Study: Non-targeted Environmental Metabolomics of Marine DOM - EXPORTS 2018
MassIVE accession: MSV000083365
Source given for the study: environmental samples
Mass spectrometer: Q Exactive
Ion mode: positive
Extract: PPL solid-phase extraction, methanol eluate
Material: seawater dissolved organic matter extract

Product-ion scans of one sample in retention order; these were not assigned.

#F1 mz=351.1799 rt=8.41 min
++++ [60-100%]: 351.1770 | +++ [25-60%]: 293.1365 287.2001 273.1483 333.1693 315.1957 | ++ [5-25%]: 291.1572 149.0965 133.1012 287.1639 145.1009 315.1579 121.1012 185.1319 123.0424 95.0856 119.0856 171.1172 123.0804 107.0856 245.1543 305.1745

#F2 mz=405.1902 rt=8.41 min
++++ [60-100%]: 405.1884 | ++ [5-25%]: 387.1755 161.0960 107.0855 97.0649 299.1636 123.0803 95.0491 387.2184 109.0649 173.0962 121.1012 145.1013 135.0804 183.1172 81.0701 147.0803 99.0439 309.1470 345.1696 137.0961 149.0964

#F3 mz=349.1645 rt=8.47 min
++++ [60-100%]: 349.1626 | +++ [25-60%]: 331.1906 | ++ [5-25%]: 285.1851 271.1696 331.1533 145.1014 243.1390 303.1959 121.1012 107.0854 135.0806 95.0855 157.1011 229.1229 183.1164 299.1647 215.1070 289.1467 271.1333 171.1173 133.1014 313.1802

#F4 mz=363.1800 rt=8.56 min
++++ [60-100%]: 363.1781 | ++ [5-25%]: 345.1686 285.1487 90.9768 331.1542 303.1596 229.1224 171.1169 317.1745 257.1541 243.1382 299.1639 157.1011 313.1436 327.1581 95.0856 159.1166 109.1015 123.0803 225.1273 271.1323 135.0803

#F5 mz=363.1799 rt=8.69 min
++++ [60-100%]: 363.1776 | ++ [5-25%]: 345.1695 90.9768 285.1488 331.1559 267.1372 97.0649 345.2068 303.1580 243.1380 257.1534 197.1324 317.1748 109.0648 107.0856 299.1638 271.1684 81.0701 93.0698 211.1120 95.0855 159.1167

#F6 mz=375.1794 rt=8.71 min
++++ [60-100%]: 375.1782 | ++ [5-25%]: 357.1676 297.1484 357.2054 109.1011 315.1584 123.0420 109.0648 329.1744 119.0855 107.0857 339.1589 95.0856 251.1429 121.1014 241.1216 343.1552 135.0808 159.1170 | + [0-5%]: 237.1277 185.0961 171.1165

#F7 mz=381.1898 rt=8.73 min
++++ [60-100%]: 381.1926 | +++ [25-60%]: 209.0787 | ++ [5-25%]: 179.1061 123.0419 123.0805 303.1602 109.0648 107.0857 137.0585 193.0840 243.1379 97.0650 109.1012 95.0493 161.0957 119.0856 285.1487 346.1733 323.1474 105.0701 229.1226 147.0806

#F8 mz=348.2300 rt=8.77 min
++++ [60-100%]: 277.2162 331.1915 97.0649 95.0856 294.2426 107.0856 99.0443 121.1012 109.1013 113.0598 259.2062 | +++ [25-60%]: 313.1825 169.0862 81.0700 109.0649 111.0806 125.0960 173.1321 170.1182 93.0702 131.0859 188.1290

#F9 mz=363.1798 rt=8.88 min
++++ [60-100%]: 363.1779 | ++ [5-25%]: 90.9767 158.9643 345.1696 331.1581 303.1591 345.2069 285.1486 119.0859 299.1645 257.1535 317.1749 133.1012 107.0855 123.0805 145.1013 105.0701 95.0856 267.1383 121.1013 313.1804 159.1173

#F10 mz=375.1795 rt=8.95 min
++++ [60-100%]: 375.1776 | ++ [5-25%]: 343.1531 357.1685 121.1013 297.1484 109.0648 123.0420 97.0649 315.1591 123.0805 357.2060 93.0700 95.0855 255.1378 119.0855 109.1011 107.0854 111.0806 329.1748 145.1010 133.1011 | + [0-5%]: 283.1327

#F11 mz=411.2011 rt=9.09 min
++++ [60-100%]: 123.0802 123.0418 223.0937 107.0856 | +++ [25-60%]: 95.0853 237.1100 193.0834 209.0790 181.0840 221.1162 195.1169 99.0442 125.0599 195.1004 109.0650 97.0647 393.2051 394.1962 179.1054 153.0541 375.1750 217.1218

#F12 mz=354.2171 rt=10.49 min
++++ [60-100%]: 318.2407 | +++ [25-60%]: 354.2192 | ++ [5-25%]: 192.0995 178.1204 | + [0-5%]: 316.2256

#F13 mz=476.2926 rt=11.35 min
++++ [60-100%]: 403.2034 | +++ [25-60%]: 459.2659 347.1408 291.0781
